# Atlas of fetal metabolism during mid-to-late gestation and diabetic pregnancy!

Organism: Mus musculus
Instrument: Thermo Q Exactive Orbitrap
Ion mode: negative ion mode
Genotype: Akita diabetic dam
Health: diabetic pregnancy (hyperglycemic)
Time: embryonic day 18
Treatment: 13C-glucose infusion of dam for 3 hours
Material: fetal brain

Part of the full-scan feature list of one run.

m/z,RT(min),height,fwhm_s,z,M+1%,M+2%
459.195,3.43,9.4e4,31,-,-,-
218.141,3.43,8.8e4,28,-,-,-
218.114,3.43,8.1e4,47,-,-,-
163.017,3.43,8.0e4,28,-,-,-
184.967,3.43,5.8e4,51,-,-,-
218.111,3.43,5.5e4,44,-,-,-
456.234,3.43,5.2e4,35,-,-,-
451.172,3.43,5.1e4,41,-,-,-
254.079,3.43,4.6e4,35,-,-,-
218.117,3.43,3.6e4,32,-,-,-
392.119,3.43,2.7e4,31,-,-,-
182.045,3.43,2.4e4,35,-,-,-
95.004,3.43,2.3e4,115,-,-,-
218.120,3.43,2.2e4,41,-,-,-
278.041,3.43,2.1e4,32,-,-,-
184.968,3.43,1.8e4,38,-,-,-
670.283,3.43,1.5e4,22,-,-,-
186.076,3.43,1.4e4,79,-,-,-
467.180,3.43,1.2e4,16,-,-,-
322.076,3.48,1.9e5,44,1,10,-
212.001,3.48,1.1e5,22,-,-,-
146.081,3.48,7.5e4,44,-,-,-
445.199,3.48,7.4e4,35,1,21,-
321.080,3.48,5.2e4,44,-,-,-
399.057,3.48,5.1e4,41,-,-,-
485.199,3.48,2.9e4,25,-,-,-
481.177,3.48,2.4e4,25,-,-,-
422.035,3.48,2.0e4,41,-,-,-
444.202,3.48,2.0e4,32,-,-,-
346.048,3.48,2.0e4,35,-,-,-
71.048,3.48,1.9e4,41,-,-,-
237.054,3.48,1.7e4,25,-,-,-
640.277,3.48,1.5e4,28,-,-,-
482.002,3.48,1.5e4,25,-,-,-
314.135,3.48,1.4e4,47,-,-,-
400.053,3.53,1.7e5,38,1,18,7
182.988,3.53,1.0e5,47,-,-,-
218.094,3.53,8.3e4,44,-,-,-
309.112,3.53,6.0e4,47,-,-,-
188.055,3.53,5.7e4,38,-,-,-
219.100,3.53,3.8e4,47,-,-,-
218.147,3.53,3.6e4,35,-,-,-
215.067,3.53,3.3e4,44,-,-,-
470.044,3.53,2.8e4,28,-,-,-
478.030,3.53,2.2e4,35,-,-,-
363.140,3.53,2.2e4,19,-,-,-
407.146,3.53,2.0e4,38,-,-,-
184.953,3.53,2.0e4,35,-,-,-
318.028,3.53,1.6e4,22,-,-,-
164.954,3.53,1.5e4,111,-,-,-
194.939,3.53,1.5e4,73,-,-,-
94.955,3.53,1.4e4,35,-,-,-
195.032,3.53,1.3e4,25,-,-,-
72.968,3.53,1.3e4,105,-,-,-
218.136,3.58,1.3e5,29,1,13,-
144.029,3.58,7.9e4,41,-,-,-
243.080,3.58,6.3e4,41,-,-,-
256.093,3.58,5.3e4,41,-,-,-
435.197,3.58,2.2e4,25,-,-,-
344.146,3.58,1.9e4,47,-,-,-
221.029,3.58,1.8e4,29,-,-,-
274.061,3.58,1.5e4,35,-,-,-
323.109,3.58,1.5e4,25,-,-,-
410.130,3.58,1.3e4,22,-,-,-
165.055,3.58,1.3e4,22,-,-,-
180.033,3.64,1.3e5,44,-,-,-
88.039,3.64,8.8e4,54,-,-,-
180.040,3.64,5.9e4,35,-,-,-
182.933,3.64,5.6e4,25,-,-,-
243.134,3.64,4.9e4,70,-,-,-
409.182,3.64,4.2e4,32,-,-,-
218.057,3.64,3.1e4,19,-,-,-
244.099,3.64,2.7e4,41,-,-,-
257.924,3.64,1.9e4,95,-,-,-
133.060,3.64,1.5e4,22,-,-,-
199.953,3.64,1.3e4,19,-,-,-
164.001,3.69,1.8e5,32,-,-,-
408.114,3.69,1.3e5,25,1,18,-
166.072,3.69,8.1e4,28,-,-,-
430.096,3.69,3.1e4,19,-,-,-
120.995,3.69,2.8e4,32,-,-,-
416.100,3.69,2.2e4,16,-,-,-
137.034,3.69,2.1e4,108,-,-,-
94.970,3.69,2.1e4,19,-,-,-
173.092,3.69,1.3e4,13,-,-,-
379.015,3.74,1.3e5,25,1,13,-
407.110,3.74,5.9e4,22,-,-,-
489.101,3.74,4.5e4,19,-,-,-
210.985,3.74,4.0e4,25,-,-,-
218.185,3.74,4.0e4,28,-,-,-
202.071,3.74,2.3e4,47,-,-,-
567.078,3.74,1.9e4,13,-,-,-
371.034,3.74,1.5e4,16,-,-,-
386.181,3.74,1.3e4,25,-,-,-
187.999,3.80,1.4e5,28,-,-,-
165.960,3.80,1.1e5,28,-,-,-
182.898,3.80,1.1e5,51,-,-,-
377.105,3.80,1.0e5,31,1,14,-
166.075,3.80,9.1e4,41,-,-,-
355.025,3.80,5.1e4,19,-,-,-
